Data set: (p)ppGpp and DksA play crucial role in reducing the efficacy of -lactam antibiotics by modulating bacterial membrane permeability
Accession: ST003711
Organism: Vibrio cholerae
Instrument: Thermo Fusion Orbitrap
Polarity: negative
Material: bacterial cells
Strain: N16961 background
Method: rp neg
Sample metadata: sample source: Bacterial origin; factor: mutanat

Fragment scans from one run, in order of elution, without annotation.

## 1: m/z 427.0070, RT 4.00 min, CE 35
86.9436; 757 / 118.0488; 765 / 149.9753; 936 / 149.9819; 833 / 149.9892; 999 / 150.0100; 748 / 204.1798; 650

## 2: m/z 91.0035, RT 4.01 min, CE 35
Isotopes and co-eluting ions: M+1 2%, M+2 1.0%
53.8353; 883 / 58.9100; 976 / 66.3623; 830 / 81.0316; 836 / 84.6384; 999 / 85.1841; 901

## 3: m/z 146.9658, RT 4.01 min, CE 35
61.9881; 999

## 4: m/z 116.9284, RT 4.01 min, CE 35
51.9118; 26 / 73.0292; 159 / 99.0051; 30 / 99.9254; 999 / 100.0730; 29 / 116.9282; 665

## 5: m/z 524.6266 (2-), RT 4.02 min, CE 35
78.9588; 512 / 128.0348; 213 / 158.9248; 350 / 171.0775; 117 / 173.5584; 331 / 189.0875; 606 / 272.9568; 223 / 300.1197; 165 / 323.0288; 145 / 384.9837; 165 / 402.9952; 658 / 515.6217; 262 / 524.6255; 999 / 646.2602; 174

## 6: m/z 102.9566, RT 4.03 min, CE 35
58.6244; 817 / 84.7488; 999 / 89.8135; 999

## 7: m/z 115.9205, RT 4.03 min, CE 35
68.0012; 348 / 74.9989; 370 / 88.9600; 347 / 99.9252; 692 / 115.9203; 999

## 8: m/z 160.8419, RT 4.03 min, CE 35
63.0199; 288 / 76.0605; 235 / 95.8541; 258 / 103.9888; 235 / 160.8417; 999

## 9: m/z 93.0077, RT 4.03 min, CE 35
50.2484; 807 / 54.7466; 914 / 57.2286; 999 / 66.7861; 813 / 69.2063; 795 / 86.0278; 849

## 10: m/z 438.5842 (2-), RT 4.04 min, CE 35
78.9587; 999 / 96.9692; 222 / 111.0196; 246 / 128.0349; 577 / 158.9250; 468 / 160.0611; 165 / 272.9567; 182 / 289.1036; 171 / 323.0282; 273 / 345.1301; 131 / 384.9839; 166 / 402.9945; 609 / 438.5835; 489 / 474.1726; 160

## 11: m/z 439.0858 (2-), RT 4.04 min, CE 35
78.9587; 999 / 96.9693; 233 / 111.0197; 210 / 128.0349; 567 / 158.9250; 486 / 160.0612; 159 / 272.9570; 165 / 289.1037; 121 / 323.0282; 236 / 345.1296; 138 / 384.9842; 148 / 402.9946; 521 / 439.0851; 208 / 474.1728; 131

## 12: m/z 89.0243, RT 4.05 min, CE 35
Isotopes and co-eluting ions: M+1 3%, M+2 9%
68.5565; 140 / 80.3488; 145 / 89.0241; 999

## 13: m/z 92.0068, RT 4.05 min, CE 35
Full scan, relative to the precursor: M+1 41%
53.4355; 939 / 55.6033; 841 / 57.1306; 905 / 62.3180; 999 / 88.5046; 902

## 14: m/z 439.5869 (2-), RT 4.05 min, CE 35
78.9587; 999 / 96.9693; 216 / 111.0196; 194 / 128.0350; 444 / 158.9249; 435 / 160.0612; 140 / 173.5559; 102 / 272.9567; 135 / 289.1038; 104 / 323.0283; 244 / 384.9829; 109 / 402.9944; 429 / 403.9971; 159 / 439.5868; 174

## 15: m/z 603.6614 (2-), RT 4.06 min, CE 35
63.1899; 65 / 78.9587; 404 / 79.5106; 68 / 96.9691; 74 / 111.0194; 120 / 125.9983; 66 / 158.9247; 233 / 272.9568; 123 / 323.0275; 90 / 384.9836; 163 / 402.9943; 345 / 603.6600; 999 / 617.3907; 70 / 619.2540; 79

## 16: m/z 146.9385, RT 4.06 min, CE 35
61.9881; 999

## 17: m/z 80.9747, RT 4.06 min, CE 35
63.6996; 999 / 67.3762; 995

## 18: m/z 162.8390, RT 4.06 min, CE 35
61.9879; 437 / 149.9761; 401 / 149.9900; 435 / 150.0108; 444 / 162.8388; 999

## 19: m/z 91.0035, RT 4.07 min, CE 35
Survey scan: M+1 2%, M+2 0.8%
50.0045; 958 / 51.6190; 835 / 52.7999; 999 / 55.6675; 843 / 58.9784; 814 / 63.7775; 851 / 71.8274; 894 / 88.6593; 993

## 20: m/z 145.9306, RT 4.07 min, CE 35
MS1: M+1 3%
53.0652; 280 / 61.9879; 999 / 84.0086; 289 / 101.9334; 632 / 105.9263; 308 / 116.0310; 328

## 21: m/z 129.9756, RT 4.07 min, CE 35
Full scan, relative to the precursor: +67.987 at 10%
61.9880; 999

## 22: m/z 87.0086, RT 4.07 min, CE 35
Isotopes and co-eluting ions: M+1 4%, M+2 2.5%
52.8148; 886 / 70.1667; 964 / 72.1816; 979 / 72.4641; 999 / 80.4127; 835

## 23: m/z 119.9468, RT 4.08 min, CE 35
50.6016; 81 / 52.6469; 89 / 61.9881; 999 / 62.0960; 99 / 91.7657; 98 / 96.5003; 89 / 105.3914; 87 / 105.9431; 103 / 106.7780; 90

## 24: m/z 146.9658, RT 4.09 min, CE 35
61.9881; 999

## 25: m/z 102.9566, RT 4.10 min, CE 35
56.7866; 926 / 58.7447; 999 / 70.0639; 888 / 77.8651; 998 / 80.5286; 928

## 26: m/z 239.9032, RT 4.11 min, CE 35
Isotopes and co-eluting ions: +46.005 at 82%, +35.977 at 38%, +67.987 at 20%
56.5800; 227 / 61.7142; 227 / 68.2958; 218 / 93.2844; 292 / 97.5135; 248 / 108.8188; 212 / 126.9128; 228 / 136.8951; 246 / 173.5434; 999 / 210.6211; 244 / 234.5367; 254

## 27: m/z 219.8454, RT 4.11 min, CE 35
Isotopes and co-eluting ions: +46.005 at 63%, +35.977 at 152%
86.8882; 559 / 129.8670; 999 / 219.8462; 694

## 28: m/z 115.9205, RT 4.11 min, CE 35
52.5354; 560 / 57.3544; 483 / 59.1648; 561 / 62.2277; 580 / 64.8579; 520 / 80.6481; 654 / 87.3342; 613 / 96.1793; 567 / 99.9251; 999

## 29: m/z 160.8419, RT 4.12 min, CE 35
69.0690; 224 / 78.9161; 247 / 88.9415; 228 / 132.9804; 386 / 160.8417; 999

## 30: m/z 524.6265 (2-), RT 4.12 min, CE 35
54.8634; 133 / 62.3712; 154 / 78.9585; 402 / 128.0348; 173 / 158.9250; 246 / 189.0876; 485 / 261.3863; 121 / 272.9573; 264 / 300.1200; 183 / 384.9836; 236 / 402.9954; 481 / 431.1625; 123 / 524.6255; 999 / 646.2557; 224

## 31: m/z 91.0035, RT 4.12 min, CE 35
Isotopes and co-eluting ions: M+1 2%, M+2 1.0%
53.1070; 999 / 74.1636; 929 / 86.6791; 909

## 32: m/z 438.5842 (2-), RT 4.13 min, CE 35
78.9587; 999 / 96.9693; 199 / 111.0197; 224 / 128.0349; 651 / 158.9250; 482 / 160.0611; 155 / 272.9567; 156 / 289.1039; 155 / 323.0280; 258 / 345.1302; 137 / 384.9840; 140 / 402.9946; 576 / 438.5833; 433 / 474.1723; 141

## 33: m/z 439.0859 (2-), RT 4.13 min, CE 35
78.9587; 999 / 96.9693; 220 / 111.0196; 232 / 128.0350; 559 / 158.9250; 414 / 160.0611; 127 / 272.9564; 159 / 289.1038; 197 / 323.0282; 244 / 345.1303; 144 / 384.9846; 130 / 402.9945; 525 / 439.0843; 170 / 474.1714; 126

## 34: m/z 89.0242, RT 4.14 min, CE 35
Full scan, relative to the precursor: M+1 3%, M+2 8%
64.6476; 144 / 89.0241; 999

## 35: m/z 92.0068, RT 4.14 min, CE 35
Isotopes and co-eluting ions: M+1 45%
50.5930; 899 / 57.2945; 886 / 68.7296; 802 / 78.8668; 852 / 80.4590; 999 / 86.8224; 871

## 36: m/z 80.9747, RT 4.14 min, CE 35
52.7200; 901 / 54.7232; 994 / 57.0537; 932 / 57.1016; 999 / 60.8293; 955 / 73.3937; 948 / 79.1075; 924

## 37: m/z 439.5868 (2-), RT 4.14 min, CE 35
78.9587; 999 / 96.9691; 218 / 111.0195; 235 / 128.0349; 528 / 145.9304; 128 / 158.9248; 455 / 272.9568; 132 / 289.1046; 121 / 323.0285; 175 / 346.1344; 113 / 384.9844; 106 / 402.9945; 375 / 403.9984; 174 / 439.5847; 114

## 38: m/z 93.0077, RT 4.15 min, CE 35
52.4484; 648 / 55.8705; 705 / 59.9405; 637 / 60.5425; 674 / 65.4807; 606 / 66.9435; 652 / 71.6310; 720 / 72.0432; 613 / 72.3595; 643 / 78.3868; 999

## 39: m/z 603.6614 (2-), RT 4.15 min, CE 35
78.9587; 377 / 81.8196; 83 / 111.0196; 120 / 158.9249; 256 / 173.5567; 91 / 272.9566; 146 / 384.9848; 220 / 402.9940; 364 / 603.6604; 999 / 617.2310; 95 / 680.2081; 84 / 764.0270; 100 / 816.7422; 93 / 1200.2842; 92

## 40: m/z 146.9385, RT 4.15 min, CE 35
61.9881; 999

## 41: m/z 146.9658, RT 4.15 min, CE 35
61.9881; 999

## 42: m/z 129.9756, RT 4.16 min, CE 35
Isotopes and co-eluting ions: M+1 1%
61.9881; 999

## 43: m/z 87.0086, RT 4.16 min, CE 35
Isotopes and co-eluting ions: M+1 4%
50.2033; 937 / 50.5908; 999 / 57.9204; 942 / 60.0580; 886 / 64.6986; 861 / 71.1941; 995

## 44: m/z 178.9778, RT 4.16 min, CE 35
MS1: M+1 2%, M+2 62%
61.9558; 118 / 74.9981; 139 / 90.9978; 999 / 101.9837; 138 / 134.9877; 684

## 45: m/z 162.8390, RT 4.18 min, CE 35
52.9062; 407 / 109.1113; 383 / 115.1097; 426 / 118.9917; 450 / 125.1517; 389 / 127.8433; 366 / 162.8388; 999

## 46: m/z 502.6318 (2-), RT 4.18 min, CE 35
78.9586; 864 / 111.3591; 264 / 123.7206; 266 / 127.8947; 257 / 150.0069; 302 / 158.9248; 535 / 256.1298; 315 / 274.1397; 359 / 402.9959; 512 / 417.1981; 445 / 502.6307; 999 / 507.1817; 268 / 602.2662; 441 / 817.9008; 256

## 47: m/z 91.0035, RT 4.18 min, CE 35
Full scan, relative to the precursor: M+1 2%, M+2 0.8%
50.5146; 995 / 55.2529; 830 / 61.4781; 904 / 62.8951; 999 / 70.0258; 850

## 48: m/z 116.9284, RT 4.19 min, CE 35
59.0135; 43 / 73.0290; 128 / 99.9255; 999 / 116.9282; 819

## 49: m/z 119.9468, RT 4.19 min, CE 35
59.8906; 134 / 61.9881; 999 / 64.9613; 133 / 71.9004; 140 / 110.8856; 125 / 111.1241; 129

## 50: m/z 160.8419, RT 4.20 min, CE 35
57.0278; 628 / 59.0821; 600 / 64.9387; 652 / 70.0142; 659 / 104.9857; 741 / 115.1464; 648 / 132.9804; 710 / 160.8418; 999

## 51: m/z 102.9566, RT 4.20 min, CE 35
68.5123; 921 / 74.6867; 870 / 74.7152; 999

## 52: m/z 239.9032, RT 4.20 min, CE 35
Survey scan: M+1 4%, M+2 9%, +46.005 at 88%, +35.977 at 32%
68.0973; 932 / 83.0497; 999 / 89.0714; 737 / 139.1833; 849 / 159.1145; 901 / 173.2010; 905 / 179.8943; 809

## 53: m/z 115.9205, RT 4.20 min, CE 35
51.9595; 475 / 52.4819; 509 / 59.6772; 487 / 60.3133; 454 / 65.3215; 458 / 68.8257; 533 / 91.7272; 510 / 99.9254; 999 / 115.9201; 581

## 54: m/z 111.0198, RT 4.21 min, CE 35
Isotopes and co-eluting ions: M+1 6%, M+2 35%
60.1500; 810 / 60.7334; 874 / 66.3612; 857 / 73.5938; 999 / 87.4893; 785 / 97.3684; 907 / 102.8522; 890

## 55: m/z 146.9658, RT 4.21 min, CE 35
61.9881; 999

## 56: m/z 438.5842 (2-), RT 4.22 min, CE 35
78.9587; 999 / 96.9693; 234 / 111.0196; 222 / 128.0350; 606 / 158.9250; 492 / 160.0611; 137 / 272.9565; 190 / 289.1039; 208 / 323.0282; 267 / 345.1297; 140 / 384.9843; 171 / 402.9944; 664 / 438.5838; 460 / 474.1721; 135

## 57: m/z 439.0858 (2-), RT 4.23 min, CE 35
78.9587; 999 / 96.9693; 240 / 111.0197; 205 / 128.0350; 484 / 158.9251; 476 / 160.0615; 154 / 272.9568; 195 / 289.1039; 104 / 323.0282; 194 / 345.1302; 119 / 384.9841; 142 / 402.9941; 458 / 439.0852; 231 / 474.1723; 151

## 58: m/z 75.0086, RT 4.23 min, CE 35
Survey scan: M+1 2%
51.3170; 153 / 56.6612; 165 / 58.5928; 154 / 75.0084; 999

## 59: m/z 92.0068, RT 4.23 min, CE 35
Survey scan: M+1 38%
50.1274; 849 / 51.4771; 855 / 53.1543; 884 / 82.7666; 976 / 82.9967; 999 / 88.1482; 984

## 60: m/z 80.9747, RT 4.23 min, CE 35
62.3030; 896 / 66.1752; 958 / 68.3685; 859 / 69.2771; 999 / 75.4978; 952 / 76.9577; 856 / 77.6274; 873

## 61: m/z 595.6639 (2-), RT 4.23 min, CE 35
78.9587; 456 / 96.9692; 81 / 111.0195; 103 / 128.0345; 52 / 158.9249; 273 / 272.9564; 129 / 305.0174; 85 / 323.0287; 78 / 384.9846; 120 / 402.9944; 317 / 442.1933; 111 / 595.6633; 999 / 603.2626; 87 / 788.3328; 125

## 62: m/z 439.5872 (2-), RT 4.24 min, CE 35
78.9587; 999 / 96.9692; 158 / 111.0195; 130 / 128.0350; 498 / 145.9303; 195 / 158.9251; 395 / 160.0610; 134 / 173.5547; 123 / 235.9255; 193 / 272.9571; 119 / 323.0270; 146 / 345.1301; 120 / 402.9950; 393 / 439.5861; 195

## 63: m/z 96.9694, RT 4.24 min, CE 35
78.9587; 999 / 79.9570; 805

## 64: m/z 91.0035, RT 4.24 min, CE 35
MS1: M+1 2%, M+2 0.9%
51.7795; 943 / 55.3137; 828 / 55.8253; 904 / 56.2425; 862 / 58.1562; 874 / 58.9159; 912 / 68.5814; 999 / 68.9386; 841 / 80.7508; 858 / 85.5815; 944 / 89.0244; 881

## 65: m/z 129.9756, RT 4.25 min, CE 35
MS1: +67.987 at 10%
61.9881; 999

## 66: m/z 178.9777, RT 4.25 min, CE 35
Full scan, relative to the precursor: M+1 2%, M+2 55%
90.9978; 857 / 115.9696; 180 / 133.0726; 165 / 134.9875; 999

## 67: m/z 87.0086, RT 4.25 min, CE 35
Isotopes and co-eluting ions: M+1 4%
54.0870; 999 / 55.7827; 888 / 62.7147; 957 / 69.9168; 805 / 70.4796; 847 / 71.5680; 873 / 73.1371; 935 / 79.3080; 864 / 82.6318; 829

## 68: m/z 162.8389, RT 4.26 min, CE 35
61.9880; 407 / 103.9614; 268 / 118.9919; 480 / 162.8385; 999

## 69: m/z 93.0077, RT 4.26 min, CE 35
53.9385; 759 / 55.2096; 816 / 55.2163; 927 / 59.6236; 999 / 65.8314; 787 / 73.3009; 722 / 73.9235; 660 / 75.8725; 915 / 83.7980; 844 / 85.3923; 822 / 87.3549; 940

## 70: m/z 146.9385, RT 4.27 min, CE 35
61.9881; 999

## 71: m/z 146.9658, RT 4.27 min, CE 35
61.9881; 999

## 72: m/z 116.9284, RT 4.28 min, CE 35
50.0723; 31 / 73.0291; 164 / 99.9254; 999 / 116.9281; 773

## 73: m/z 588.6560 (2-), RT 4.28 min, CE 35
78.9588; 437 / 111.0195; 138 / 112.9850; 52 / 158.9250; 228 / 272.9572; 173 / 305.0174; 72 / 323.0293; 90 / 384.9837; 163 / 402.9950; 313 / 428.1782; 174 / 579.6561; 54 / 588.6550; 999 / 774.3182; 79 / 775.3217; 81

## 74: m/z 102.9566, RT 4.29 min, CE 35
50.4134; 938 / 62.7352; 974 / 65.3969; 999

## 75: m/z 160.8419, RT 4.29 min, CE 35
51.1140; 352 / 52.3365; 298 / 52.6271; 307 / 93.7332; 315 / 93.8997; 411 / 97.4650; 319 / 103.6500; 326 / 109.0102; 347 / 155.7769; 335 / 160.8414; 999

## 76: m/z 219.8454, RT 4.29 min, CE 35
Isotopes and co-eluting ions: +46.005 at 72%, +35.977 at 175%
60.3836; 276 / 67.8551; 308 / 70.1631; 323 / 74.5213; 308 / 75.8562; 290 / 96.1735; 311 / 122.6648; 357 / 129.8668; 298 / 137.4429; 337 / 151.0041; 324 / 173.5434; 999 / 179.7437; 347 / 195.3445; 445 / 219.8448; 509

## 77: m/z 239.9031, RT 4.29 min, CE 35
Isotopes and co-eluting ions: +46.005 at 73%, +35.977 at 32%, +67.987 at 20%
54.9000; 872 / 75.0173; 931 / 81.0544; 977 / 129.0149; 999 / 134.0605; 874 / 145.8838; 966 / 177.1642; 948

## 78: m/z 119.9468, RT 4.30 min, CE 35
57.0780; 130 / 61.9881; 999 / 88.0611; 120 / 93.8785; 113

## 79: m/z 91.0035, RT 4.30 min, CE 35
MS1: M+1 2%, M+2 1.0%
50.3016; 870 / 64.8343; 894 / 66.9453; 878 / 67.4250; 999 / 70.6890; 959 / 74.2505; 876 / 79.5897; 931 / 82.6396; 947 / 86.4145; 903

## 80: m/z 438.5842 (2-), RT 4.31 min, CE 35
78.9587; 999 / 96.9693; 239 / 111.0197; 239 / 128.0350; 532 / 158.9250; 461 / 160.0612; 194 / 272.9573; 160 / 289.1039; 147 / 323.0279; 299 / 345.1292; 141 / 384.9841; 130 / 402.9947; 648 / 438.5839; 552 / 474.1724; 154

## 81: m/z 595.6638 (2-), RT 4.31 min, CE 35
78.9588; 398 / 96.9693; 63 / 111.0197; 105 / 158.9250; 233 / 272.9569; 147 / 305.0178; 67 / 323.0284; 76 / 384.9840; 137 / 402.9946; 273 / 442.1942; 104 / 586.6579; 49 / 595.6633; 999 / 603.2628; 116 / 788.3318; 89

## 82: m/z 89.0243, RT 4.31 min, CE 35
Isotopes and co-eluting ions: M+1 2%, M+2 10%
59.5658; 159 / 89.0241; 999

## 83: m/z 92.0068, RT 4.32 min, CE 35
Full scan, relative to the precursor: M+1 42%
54.9308; 999 / 68.8593; 867 / 69.2447; 882 / 74.1660; 734 / 78.9462; 773 / 81.5478; 900 / 84.3959; 856

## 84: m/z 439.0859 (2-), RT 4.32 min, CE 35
78.9588; 999 / 96.9693; 218 / 111.0197; 224 / 128.0349; 487 / 158.9250; 418 / 160.0612; 121 / 272.9568; 140 / 289.1042; 179 / 323.0279; 226 / 345.1303; 134 / 384.9837; 174 / 402.9946; 504 / 439.0852; 148 / 474.1716; 119

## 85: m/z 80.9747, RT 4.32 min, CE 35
61.9153; 999

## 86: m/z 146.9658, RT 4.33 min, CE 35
61.9881; 999

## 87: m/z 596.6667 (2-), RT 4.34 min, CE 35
78.9588; 897 / 96.9693; 163 / 111.0197; 217 / 158.9250; 508 / 272.9570; 284 / 323.0285; 139 / 384.9842; 235 / 402.9947; 516 / 403.9980; 136 / 442.1941; 141 / 596.6658; 999 / 603.2625; 125 / 604.2661; 161 / 789.3342; 157

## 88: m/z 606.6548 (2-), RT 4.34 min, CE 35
78.9587; 557 / 111.0196; 142 / 158.9250; 252 / 272.9569; 129 / 305.0171; 74 / 312.9486; 77 / 323.0277; 89 / 384.9833; 112 / 402.9945; 456 / 424.9764; 132 / 606.6536; 999 / 625.2441; 122 / 810.3132; 157 / 811.3174; 85

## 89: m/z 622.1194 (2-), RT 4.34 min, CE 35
78.9588; 673 / 111.0196; 484 / 158.9248; 265 / 305.0182; 197 / 382.0941; 170 / 402.9944; 999 / 413.9086; 382 / 456.9145; 841 / 564.5859; 391 / 571.0923; 397 / 571.5937; 174 / 600.1245; 978 / 600.6254; 557 / 622.1166; 520

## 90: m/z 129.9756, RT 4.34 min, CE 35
61.9880; 999

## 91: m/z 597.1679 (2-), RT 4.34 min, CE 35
78.9587; 999 / 96.9694; 141 / 111.0197; 219 / 158.9250; 541 / 272.9571; 262 / 323.0281; 124 / 384.9845; 255 / 402.9944; 442 / 403.9981; 174 / 442.1934; 141 / 587.6613; 167 / 597.1666; 877 / 604.2656; 145 / 605.2686; 162
